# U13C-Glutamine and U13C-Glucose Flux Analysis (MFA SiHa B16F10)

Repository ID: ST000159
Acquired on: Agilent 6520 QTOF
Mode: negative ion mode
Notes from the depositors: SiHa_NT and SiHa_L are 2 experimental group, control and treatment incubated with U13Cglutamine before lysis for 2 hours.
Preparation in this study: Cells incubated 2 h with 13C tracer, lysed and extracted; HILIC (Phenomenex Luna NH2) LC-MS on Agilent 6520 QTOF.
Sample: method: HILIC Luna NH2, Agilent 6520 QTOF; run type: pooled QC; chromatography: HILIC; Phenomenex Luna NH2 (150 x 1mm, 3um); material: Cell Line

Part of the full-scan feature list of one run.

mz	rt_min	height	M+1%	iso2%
417.345	2.48	1.5e3	-	-
601.243	2.48	1.4e3	-	-
551.344	2.50	3.7e3	-	-
677.549	2.50	3.5e3	-	-
297.048	2.50	2.2e3	-	-
240.060	2.50	1.8e3	-	-
611.362	2.50	1.7e3	49	-
178.086	2.50	1.7e3	-	-
479.360	2.50	1.2e3	-	-
477.370	2.52	3.6e3	-	-
465.167	2.52	3.4e3	-	-
193.057	2.52	2.4e3	-	-
479.177	2.52	1.7e3	43	-
611.351	2.52	1.5e3	53	-
478.357	2.52	1.4e3	-	-
286.100	2.52	1.4e3	-	-
715.596	2.52	1.3e3	70	-
224.028	2.52	1.3e3	-	-
91.023	2.52	1.2e3	-	-
303.073	2.52	1.2e3	-	-
441.134	2.53	3.6e3	35	-
292.892	2.53	2.8e3	-	-
600.236	2.53	2.6e3	-	-
283.264	2.53	2.2e3	-	-
167.065	2.53	1.9e3	-	-
182.076	2.53	1.9e3	-	-
1040.039	2.55	3.7e3	-	-
982.998	2.55	1.9e3	-	-
149.052	2.55	1.9e3	-	-
120.039	2.55	1.6e3	-	-
149.001	2.55	1.5e3	-	-
367.239	2.55	1.4e3	-	-
310.900	2.55	1.2e3	-	-
235.181	2.57	2.5e3	-	-
151.061	2.57	2.4e3	-	-
329.216	2.57	1.5e3	-	-
143.107	2.57	1.3e3	-	-
141.020	2.57	1.2e3	-	-
185.078	2.58	2.7e3	-	-
604.355	2.58	1.8e3	-	-
578.348	2.60	1.6e3	-	-
590.323	2.60	1.5e3	-	-
283.115	2.60	1.3e3	-	-
265.158	2.62	2.5e3	-	-
541.340	2.62	2.3e3	-	-
526.317	2.62	1.8e3	-	-
626.352	2.62	1.5e3	-	-
608.391	2.62	1.5e3	-	-
443.135	2.62	1.4e3	-	-
602.346	2.63	2.4e3	44	-
538.348	2.63	2.3e3	-	-
628.358	2.63	1.9e3	52	-
494.343	2.63	1.7e3	-	-
481.314	2.63	1.5e3	-	-
590.316	2.63	1.5e3	-	-
540.344	2.65	3.8e3	-	-
409.239	2.65	3.7e3	28	-
508.342	2.65	3.7e3	-	-
356.103	2.65	2.7e3	-	-
506.329	2.65	2.4e3	45	-
61.022	2.65	2.3e3	-	-
123.048	2.65	1.8e3	-	-
618.343	2.65	1.6e3	-	-
393.287	2.65	1.5e3	-	-
288.056	2.65	1.4e3	-	-
220.055	2.65	1.2e3	-	-
152.001	2.65	1.2e3	-	-
437.268	2.67	2.8e3	40	-
597.389	2.67	2.3e3	-	-
296.083	2.67	2.0e3	-	-
570.356	2.67	1.9e3	-	-
290.061	2.67	1.5e3	-	-
165.079	2.67	1.3e3	-	-
283.268	2.68	2.5e3	-	-
526.323	2.68	1.8e3	-	-
441.140	2.68	1.5e3	-	-
530.306	2.68	1.4e3	54	-
325.039	2.68	1.3e3	-	-
185.081	2.70	3.2e3	-	-
296.088	2.70	1.9e3	-	-
596.384	2.70	1.6e3	-	-
994.938	2.70	1.5e3	-	-
490.156	2.70	1.2e3	-	-
509.347	2.70	1.2e3	-	-
152.007	2.70	1.2e3	-	-
282.040	2.72	2.0e3	-	-
471.084	2.72	1.6e3	-	-
944.940	2.72	1.6e3	-	-
148.997	2.72	1.4e3	-	-
483.132	2.72	1.2e3	-	-
484.133	2.73	2.1e3	44	-
167.070	2.73	1.7e3	-	-
441.134	2.73	1.5e3	-	-
208.076	2.77	2.3e3	-	-
280.984	2.77	1.4e3	-	-
463.306	2.78	1.8e3	48	-
245.083	2.78	1.7e3	-	-
173.960	2.80	2.3e3	-	-
449.294	2.80	1.5e3	-	-
258.923	2.80	1.3e3	-	-
